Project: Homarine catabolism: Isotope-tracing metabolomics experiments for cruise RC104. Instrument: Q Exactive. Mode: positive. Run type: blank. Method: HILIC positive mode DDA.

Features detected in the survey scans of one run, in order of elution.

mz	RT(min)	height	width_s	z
109.0763	13.27	7.3e3	14	-
382.9581	13.27	6.8e3	14	-
147.0077	13.27	6.6e3	17	-
123.0162	13.27	6.5e3	16	-
252.1439	13.27	5.8e3	13	-
309.9535	13.30	8.7e3	47	-
98.9888	13.30	7.4e3	22	-
186.1852	13.30	6.5e3	11	-
141.1135	13.30	5.6e3	13	-
232.9835	13.32	3.2e4	174	-
142.0480	13.32	1.9e4	34	-
123.0151	13.32	1.2e4	67	-
500.9478	13.32	1.2e4	21	-
175.1228	13.34	8.1e3	29	-
154.0048	13.34	6.4e3	13	-
143.0550	13.36	2.5e4	197	-
88.1126	13.36	1.1e4	104	-
103.0869	13.36	9.9e3	59	-
304.2478	13.36	9.7e3	153	-
145.9853	13.36	8.6e3	18	-
164.0336	13.36	8.2e3	10	-
178.1225	13.36	7.5e3	32	-
329.9788	13.36	6.9e3	28	-
179.0637	13.36	6.7e3	11	-
283.9538	13.36	6.6e3	17	-
160.0124	13.39	1.5e4	188	-
256.9755	13.39	1.1e4	16	-
135.1016	13.39	9.3e3	127	-
197.9719	13.39	8.3e3	31	-
82.0531	13.39	7.1e3	13	-
126.0204	13.39	6.9e3	49	-
286.2122	13.39	6.9e3	14	-
164.1062	13.39	6.1e3	32	-
215.0890	13.43	2.3e4	60	-
86.0969	13.43	1.6e4	41	-
517.8908	13.43	1.5e4	39	-
106.0528	13.43	1.2e4	74	-
104.9081	13.43	1.0e4	46	-
344.9550	13.43	8.3e3	29	-
275.0907	13.43	7.1e3	41	-
